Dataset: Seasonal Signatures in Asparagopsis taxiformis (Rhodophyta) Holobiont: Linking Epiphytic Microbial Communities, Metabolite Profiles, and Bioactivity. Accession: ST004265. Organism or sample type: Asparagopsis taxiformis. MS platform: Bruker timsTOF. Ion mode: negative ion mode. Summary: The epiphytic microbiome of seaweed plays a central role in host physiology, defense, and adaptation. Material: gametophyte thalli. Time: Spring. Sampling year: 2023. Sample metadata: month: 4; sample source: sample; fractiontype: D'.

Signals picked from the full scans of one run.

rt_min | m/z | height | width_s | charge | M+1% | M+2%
12.15 | 540.8214 | 2.2e3 | 51 | - | - | -
12.15 | 661.7749 | 1.5e3 | 17 | - | - | -
12.15 | 852.7177 | 1.4e3 | 13 | - | - | -
12.15 | 295.9077 | 1.4e3 | 24 | - | - | -
12.15 | 458.9104 | 1.3e3 | 15 | - | - | -
12.15 | 584.7951 | 1.3e3 | 30 | - | - | -
12.15 | 844.7245 | 1.3e3 | 8 | - | - | -
12.17 | 368.3852 | 1.9e3 | 16 | - | - | -
12.17 | 735.7556 | 1.7e3 | 17 | - | - | -
12.17 | 453.8517 | 1.3e3 | 10 | - | - | -
12.17 | 832.7154 | 1.3e3 | 7 | - | - | -
12.17 | 340.9001 | 1.2e3 | 8 | - | - | -
12.17 | 970.6840 | 1.2e3 | 7 | - | - | -
12.18 | 562.8011 | 2.5e3 | 37 | - | - | -
12.18 | 567.8039 | 2.1e3 | 25 | - | - | -
12.18 | 791.7422 | 1.8e3 | 18 | - | - | -
12.18 | 351.8916 | 1.6e3 | 27 | - | - | -
12.18 | 573.8096 | 1.6e3 | 26 | - | - | -
12.18 | 864.7180 | 1.3e3 | 17 | - | - | -
12.18 | 613.3001 | 1.2e3 | 13 | - | - | -
12.18 | 189.9433 | 1.1e3 | 11 | - | - | -
12.20 | 368.8852 | 2.4e3 | 49 | - | - | -
12.20 | 662.7703 | 2.1e3 | 35 | - | - | -
12.20 | 746.7483 | 2.1e3 | 26 | - | - | -
12.20 | 732.7552 | 1.9e3 | 25 | - | - | -
12.20 | 646.7867 | 1.9e3 | 34 | - | - | -
12.20 | 679.7727 | 1.8e3 | 27 | - | - | -
12.20 | 414.8643 | 1.6e3 | 16 | - | - | -
12.20 | 768.7369 | 1.6e3 | 18 | - | - | -
12.20 | 348.3892 | 1.5e3 | 22 | - | - | -
12.20 | 331.8952 | 1.5e3 | 30 | - | - | -
12.20 | 707.7674 | 1.4e3 | 10 | - | - | -
12.20 | 740.7424 | 1.3e3 | 24 | - | - | -
12.22 | 693.7649 | 2.5e3 | 25 | - | - | -
12.22 | 373.8862 | 2.5e3 | 39 | - | - | -
12.22 | 114.9347 | 2.4e3 | 53 | - | - | -
12.22 | 401.3714 | 2.4e3 | 16 | - | - | -
12.22 | 629.7899 | 2.0e3 | 27 | - | - | -
12.22 | 690.7611 | 1.8e3 | 30 | - | - | -
12.22 | 184.9684 | 1.6e3 | 34 | - | - | -
12.22 | 322.8910 | 1.4e3 | 12 | - | - | -
12.23 | 425.8497 | 2.2e3 | 42 | - | - | -
12.23 | 626.7916 | 1.8e3 | 21 | - | - | -
12.23 | 609.7917 | 1.7e3 | 26 | - | - | -
12.23 | 328.8893 | 1.5e3 | 13 | - | - | -
12.25 | 580.8143 | 2.8e3 | 37 | - | - | -
12.25 | 166.9578 | 2.4e3 | 60 | - | - | -
12.25 | 694.7621 | 1.9e3 | 28 | - | - | -
12.25 | 576.8068 | 1.6e3 | 35 | - | - | -
12.25 | 182.9891 | 1.5e3 | 6 | - | - | -
12.25 | 648.7698 | 1.4e3 | 19 | - | - | -
12.27 | 526.8300 | 1.7e3 | 18 | - | - | -
12.27 | 634.7778 | 1.3e3 | 14 | - | - | -
12.29 | 348.8892 | 1.8e3 | 36 | - | - | -
12.29 | 613.8008 | 1.7e3 | 24 | - | - | -
12.29 | 608.7927 | 1.6e3 | 24 | - | - | -
12.30 | 596.7862 | 1.7e3 | 44 | - | - | -
12.30 | 556.8005 | 1.7e3 | 51 | - | - | -
12.30 | 682.7722 | 1.6e3 | 25 | - | - | -
12.34 | 470.8422 | 2.2e3 | 50 | - | - | -
12.34 | 204.9711 | 2.1e3 | 131 | - | - | -
12.34 | 474.8491 | 2.0e3 | 43 | - | - | -
12.34 | 482.8721 | 1.9e3 | 36 | - | - | -
12.34 | 178.9633 | 1.7e3 | 42 | - | - | -
12.34 | 372.8668 | 1.5e3 | 17 | - | - | -
12.34 | 555.8106 | 1.3e3 | 9 | - | - | -
12.35 | 670.7597 | 1.7e3 | 48 | - | - | -
12.35 | 523.8235 | 1.6e3 | 28 | - | - | -
12.35 | 637.7785 | 1.6e3 | 21 | - | - | -
12.37 | 449.8449 | 1.5e3 | 22 | - | - | -
12.39 | 564.7933 | 1.9e3 | 36 | - | - | -
12.39 | 164.9788 | 1.3e3 | 9 | - | - | -
12.41 | 397.8606 | 1.8e3 | 41 | - | - | -
12.42 | 396.8627 | 1.8e3 | 27 | - | - | -
12.42 | 638.7729 | 1.5e3 | 15 | - | - | -
12.44 | 476.8378 | 1.4e3 | 23 | - | - | -
12.46 | 426.8432 | 1.2e3 | 17 | - | - | -
12.47 | 195.9064 | 2.3e3 | 61 | - | - | -
12.47 | 436.8439 | 2.2e3 | 66 | - | - | -
12.49 | 450.8388 | 1.9e3 | 40 | - | - | -
12.51 | 344.8789 | 2.1e3 | 47 | - | - | -
12.51 | 330.8804 | 1.9e3 | 47 | - | - | -
12.53 | 272.8844 | 2.3e3 | 70 | - | - | -
12.53 | 402.8709 | 1.5e3 | 34 | - | - | -
12.54 | 311.8940 | 1.4e3 | 26 | - | - | -
12.56 | 428.8495 | 1.2e3 | 12 | - | - | -
12.58 | 291.8968 | 1.7e3 | 22 | - | - | -
12.61 | 142.9965 | 2.2e3 | 102 | - | - | -
12.61 | 450.8316 | 1.3e3 | 6 | - | - | -
12.65 | 264.9090 | 2.2e3 | 82 | - | - | -
12.66 | 370.8742 | 2.4e3 | 46 | - | - | -
12.66 | 176.8957 | 1.6e3 | 48 | - | - | -
12.73 | 158.9450 | 1.2e3 | 11 | - | - | -
12.75 | 470.8355 | 1.2e3 | 13 | - | - | -
12.78 | 224.9165 | 2.3e3 | 75 | - | - | -
12.78 | 114.9344 | 1.6e3 | 10 | - | - | -
12.80 | 260.8929 | 1.4e3 | 10 | - | - | -
12.82 | 452.8151 | 1.1e3 | 9 | - | - | -
12.92 | 172.9583 | 1.5e3 | 36 | - | - | -
12.95 | 458.8267 | 1.2e3 | 7 | - | - | -
13.02 | 346.8483 | 1.1e3 | 8 | - | - | -
13.06 | 176.9366 | 1.4e3 | 13 | - | - | -
13.16 | 118.9517 | 1.2e3 | 17 | - | - | -
13.18 | 452.8142 | 1.4e3 | 12 | - | - | -
13.26 | 195.9064 | 1.5e3 | 11 | - | - | -
13.33 | 255.2337 | 1.5e3 | 45 | - | - | -
13.35 | 330.8800 | 1.4e3 | 22 | - | - | -
13.40 | 246.9308 | 1.3e3 | 7 | - | - | -
13.49 | 195.9064 | 1.1e3 | 8 | - | - | -
13.50 | 372.8629 | 1.5e3 | 14 | - | - | -
13.50 | 410.8258 | 1.2e3 | 8 | - | - | -
13.52 | 397.8608 | 2.0e3 | 23 | - | - | -
13.52 | 458.8291 | 1.6e3 | 14 | - | - | -
13.52 | 606.7818 | 1.2e3 | 9 | - | - | -
13.54 | 364.8754 | 2.9e3 | 37 | - | - | -
13.54 | 344.8789 | 2.8e3 | 21 | - | - | -
13.55 | 156.9435 | 2.1e3 | 53 | - | - | -
13.57 | 500.8162 | 2.4e3 | 40 | - | - | -
13.57 | 306.8983 | 1.7e3 | 43 | - | - | -
13.57 | 436.8442 | 1.6e3 | 12 | - | - | -
13.57 | 450.8214 | 1.4e3 | 33 | - | - | -
13.59 | 291.8966 | 2.4e3 | 47 | - | - | -
13.59 | 450.8407 | 1.7e3 | 19 | - | - | -
13.61 | 417.8583 | 2.7e3 | 18 | - | - | -
13.61 | 425.8461 | 1.7e3 | 10 | - | - | -
13.61 | 416.9002 | 1.6e3 | 25 | - | - | -
13.61 | 381.8698 | 1.2e3 | 12 | - | - | -
13.62 | 367.8833 | 2.4e3 | 28 | - | - | -
13.62 | 470.8388 | 1.3e3 | 14 | - | - | -
13.64 | 347.8872 | 2.7e3 | 27 | - | - | -
13.64 | 311.8930 | 2.0e3 | 33 | - | - | -
13.64 | 262.9083 | 1.5e3 | 36 | - | - | -
13.64 | 246.9307 | 1.1e3 | 5 | - | - | -
13.70 | 116.9507 | 1.1e3 | 15 | - | - | -
13.71 | 407.0169 | 2.3e3 | 8 | - | - | -
13.71 | 512.9815 | 1.9e3 | 7 | - | - | -
13.74 | 309.1717 | 2.4e3 | 6 | - | - | -
13.74 | 341.0452 | 1.6e3 | 5 | - | - | -
13.76 | 355.1507 | 2.9e3 | 5 | - | - | -
13.76 | 461.1159 | 2.4e3 | 5 | - | - | -
13.78 | 246.9432 | 1.5e3 | 27 | - | - | -
13.81 | 456.8355 | 2.4e3 | 40 | - | - | -
13.83 | 410.8258 | 1.2e3 | 17 | - | - | -
13.85 | 612.7977 | 1.8e3 | 36 | - | - | -
13.85 | 546.8259 | 1.6e3 | 28 | - | - | -
13.85 | 540.8159 | 1.3e3 | 12 | - | - | -
13.87 | 458.8285 | 1.6e3 | 13 | - | - | -
13.90 | 522.8070 | 1.5e3 | 29 | - | - | -
13.90 | 368.8857 | 1.0e3 | 4 | - | - | -
13.94 | 328.1686 | 2.0e3 | 4 | - | - | -
13.97 | 206.1556 | 2.6e3 | 4 | - | - | -
13.97 | 166.9577 | 2.0e3 | 54 | - | - | -
13.99 | 171.1395 | 2.9e3 | 5 | - | - | -
13.99 | 392.8561 | 2.0e3 | 29 | - | - | -
13.99 | 244.8754 | 1.8e3 | 36 | - | - | -
14.01 | 118.9519 | 2.0e3 | 45 | - | - | -
14.11 | 319.2325 | 1.5e3 | 4 | - | - | -
14.13 | 138.9107 | 1.6e3 | 51 | - | - | -
14.16 | 274.1821 | 2.1e3 | 4 | - | - | -
14.16 | 178.9033 | 1.4e3 | 16 | - | - | -
14.21 | 405.1572 | 1.2e3 | 11 | - | - | -
14.23 | 261.0603 | 1.7e3 | 43 | - | - | -
14.27 | 443.1423 | 1.8e3 | 38 | - | - | -
14.28 | 307.1960 | 1.5e3 | 26 | - | - | -
14.30 | 327.1802 | 1.6e3 | 25 | - | - | -
14.30 | 489.2696 | 1.6e3 | 28 | - | - | -
14.32 | 221.0677 | 1.6e3 | 5 | - | - | -
14.33 | 682.6280 | 1.6e3 | 43 | - | - | -
14.35 | 760.5469 | 1.1e3 | 11 | - | - | -
14.37 | 419.1523 | 1.6e3 | 17 | - | - | -
14.39 | 449.2951 | 1.6e3 | 14 | - | - | -
14.39 | 743.6152 | 1.3e3 | 10 | - | - | -
14.40 | 700.3258 | 2.2e3 | 36 | - | - | -
14.40 | 617.4832 | 1.7e3 | 17 | - | - | -
14.42 | 453.2718 | 2.3e3 | 27 | - | - | -
14.42 | 534.3549 | 1.4e3 | 19 | - | - | -
14.42 | 343.2684 | 1.4e3 | 25 | - | - | -
14.44 | 225.1862 | 2.4e3 | 5 | - | - | -
14.44 | 467.2315 | 2.3e3 | 33 | - | - | -
14.44 | 719.5987 | 2.1e3 | 28 | - | - | -
14.44 | 465.2249 | 1.7e3 | 29 | - | - | -
14.44 | 534.4100 | 1.7e3 | 31 | - | - | -
14.44 | 116.9625 | 1.6e3 | 42 | - | - | -
14.44 | 726.6256 | 1.1e3 | 8 | - | - | -
14.45 | 156.9552 | 2.0e3 | 50 | - | - | -
14.45 | 679.5492 | 1.7e3 | 19 | - | - | -
14.45 | 172.8432 | 1.3e3 | 25 | - | - | -
14.47 | 325.3119 | 2.6e3 | 17 | - | - | -
14.47 | 366.1662 | 2.4e3 | 32 | - | - | -
14.47 | 701.5955 | 2.1e3 | 26 | - | - | -
14.47 | 702.6005 | 1.8e3 | 32 | - | - | -
14.47 | 221.0677 | 1.8e3 | 7 | - | - | -
14.49 | 677.5505 | 2.5e3 | 24 | - | - | -
14.49 | 172.9583 | 2.5e3 | 45 | - | - | -
14.49 | 519.3916 | 2.3e3 | 25 | - | - | -
14.49 | 119.9472 | 2.1e3 | 50 | - | - | -
14.49 | 375.2940 | 1.8e3 | 28 | - | - | -
14.49 | 213.1863 | 1.8e3 | 5 | - | - | -
14.49 | 535.2128 | 1.2e3 | 22 | - | - | -
14.52 | 510.3652 | 2.8e3 | 24 | - | - | -
14.52 | 740.6420 | 2.7e3 | 38 | - | - | -
14.52 | 469.2398 | 2.2e3 | 45 | - | - | -
14.52 | 841.4813 | 1.3e3 | 13 | - | - | -
14.54 | 641.5741 | 1.9e3 | 29 | - | - | -
14.54 | 678.5536 | 1.6e3 | 17 | - | - | -
14.54 | 808.5322 | 1.5e3 | 10 | - | - | -
14.57 | 719.3193 | 2.0e3 | 35 | - | - | -
14.57 | 762.5457 | 1.4e3 | 13 | - | - | -
14.63 | 840.4787 | 2.5e3 | 29 | - | - | -
14.63 | 804.5022 | 2.3e3 | 46 | - | - | -
14.63 | 690.2855 | 1.2e3 | 15 | - | - | -
14.65 | 239.2020 | 2.7e3 | 7 | - | - | -
14.72 | 134.8950 | 1.6e3 | 31 | - | - | -
14.79 | 221.0675 | 1.5e3 | 16 | - | - | -
14.82 | 116.9727 | 1.9e3 | 61 | - | - | -
14.86 | 354.8600 | 1.3e3 | 10 | - | - | -
